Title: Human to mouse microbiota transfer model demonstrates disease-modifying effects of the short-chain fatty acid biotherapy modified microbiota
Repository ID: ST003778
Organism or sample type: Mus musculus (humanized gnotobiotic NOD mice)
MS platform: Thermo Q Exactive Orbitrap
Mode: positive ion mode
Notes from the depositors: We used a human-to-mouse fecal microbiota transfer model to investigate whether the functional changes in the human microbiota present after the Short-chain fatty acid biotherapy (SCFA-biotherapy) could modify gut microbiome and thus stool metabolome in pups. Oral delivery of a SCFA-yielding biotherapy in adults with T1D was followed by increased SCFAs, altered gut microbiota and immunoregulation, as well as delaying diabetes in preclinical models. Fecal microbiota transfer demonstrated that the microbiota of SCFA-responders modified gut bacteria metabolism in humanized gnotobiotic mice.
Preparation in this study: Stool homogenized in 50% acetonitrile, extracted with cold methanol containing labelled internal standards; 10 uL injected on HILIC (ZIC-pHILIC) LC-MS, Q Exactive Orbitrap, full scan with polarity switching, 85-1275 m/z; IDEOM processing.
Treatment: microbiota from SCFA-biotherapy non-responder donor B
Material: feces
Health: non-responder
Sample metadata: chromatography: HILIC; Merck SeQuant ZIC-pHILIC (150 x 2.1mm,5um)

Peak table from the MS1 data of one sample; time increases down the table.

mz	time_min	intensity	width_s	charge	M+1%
724.4497	3.78	1.2e6	38	-	-
551.3062	3.78	1.0e6	23	-	-
636.4004	3.79	1.4e6	38	-	-
300.2896	3.81	1.8e6	51	-	-
396.2753	3.81	1.0e6	45	-	-
326.2332	3.82	3.5e6	15	-	-
287.2223	3.82	2.5e6	56	-	-
498.2833	3.82	2.4e6	24	-	-
337.2132	3.82	2.3e6	14	-	-
316.3214	3.82	2.3e6	50	-	-
269.1753	3.82	1.7e6	50	-	-
592.3724	3.82	1.4e6	7	-	-
553.3398	3.82	1.3e6	32	-	-
392.2544	3.82	1.3e6	20	-	-
605.3553	3.82	1.0e6	10	-	-
702.4048	3.84	5.0e6	26	-	-
633.3544	3.84	2.7e6	36	-	-
317.2446	3.84	1.3e6	20	-	-
514.3744	3.84	1.1e6	19	-	-
484.2677	3.85	3.8e6	32	-	-
466.3273	3.85	1.4e6	47	-	-
445.2906	3.85	1.3e6	44	-	-
599.3729	3.85	1.3e6	17	-	-
109.1015	3.85	1.1e6	74	-	-
158.1544	3.87	2.8e6	24	-	-
358.2708	3.87	2.3e6	22	-	-
550.3428	3.87	2.3e6	29	-	-
647.5097	3.87	1.6e6	26	-	-
467.3024	3.87	1.1e6	31	-	-
399.3274	3.87	1.1e6	72	-	-
133.1016	3.87	1.1e6	35	-	-
582.3448	3.87	1.0e6	34	-	-
556.3853	3.87	9.9e5	11	-	-
464.3144	3.88	2.4e6	43	-	-
740.4632	3.88	1.0e6	30	-	-
504.3702	3.90	4.3e6	52	-	-
469.3324	3.90	2.0e6	33	-	-
585.3312	3.90	1.5e6	39	-	-
401.2675	3.90	1.5e6	58	-	-
490.3551	3.90	1.3e6	35	-	-
508.3717	3.90	1.2e6	36	-	-
634.3549	3.90	1.1e6	21	-	-
489.3099	3.91	5.4e6	27	-	-
696.4365	3.91	1.3e6	37	-	-
464.2416	3.91	1.2e6	18	-	-
614.3863	3.91	1.2e6	56	-	-
438.2990	3.93	2.4e6	48	-	-
378.2386	3.93	1.7e6	18	-	-
414.1955	3.93	1.6e6	14	-	-
658.4119	3.93	1.4e6	46	-	-
446.3281	3.93	1.0e6	20	-	-
151.0969	3.94	3.1e6	12	-	-
570.3601	3.94	1.9e6	38	-	-
379.2469	3.94	1.5e6	22	-	-
133.0862	3.94	1.3e6	16	-	-
561.2931	3.94	1.0e6	26	-	-
335.2221	3.96	1.6e6	30	-	-
530.3710	3.96	1.1e6	25	-	-
429.3058	3.96	1.1e6	27	-	-
410.2560	3.96	1.0e6	8	-	-
568.3413	3.97	4.5e6	45	1	44
406.2348	3.97	1.7e6	19	-	-
423.2751	3.97	1.4e6	19	-	-
287.1981	3.97	1.2e6	22	-	-
397.3131	3.97	1.1e6	64	-	-
286.2747	3.97	1.1e6	43	-	-
522.3553	3.99	4.4e6	52	-	-
408.3122	3.99	3.1e6	33	-	-
363.1953	3.99	3.1e6	18	-	-
482.3243	3.99	2.8e6	51	1	27
480.3452	3.99	2.1e6	48	1	31
533.2974	3.99	2.0e6	26	-	-
542.3271	3.99	1.1e6	35	-	-
828.5157	3.99	1.0e6	23	-	-
390.3215	3.99	1.0e6	72	-	-
228.1963	4.00	3.9e6	26	-	-
584.3257	4.00	3.8e6	33	-	-
497.3464	4.00	3.6e6	41	-	-
521.3433	4.00	1.6e6	46	-	-
505.3737	4.00	1.3e6	33	-	-
478.2558	4.00	1.0e6	44	-	-
234.1342	4.02	1.0e6	23	-	-
391.2857	4.03	3.5e6	36	-	-
585.2914	4.03	3.2e6	30	1	35
397.1790	4.03	2.8e6	21	-	-
352.2241	4.03	2.7e6	24	-	-
523.3621	4.03	2.0e6	39	-	-
303.2314	4.03	1.9e6	65	-	-
608.3868	4.03	1.5e6	33	-	-
291.1742	4.03	1.4e6	19	-	-
652.4133	4.03	1.2e6	24	-	-
309.2794	4.03	9.8e5	24	-	-
348.2750	4.05	5.0e6	18	-	-
163.1333	4.05	2.8e6	18	-	-
478.2929	4.05	2.7e6	38	-	-
396.3115	4.05	2.6e6	80	-	-
494.3225	4.05	1.3e6	33	-	-
409.3121	4.05	1.0e6	57	-	-
264.1812	4.06	2.0e6	22	-	-
436.2452	4.06	1.7e6	21	-	-
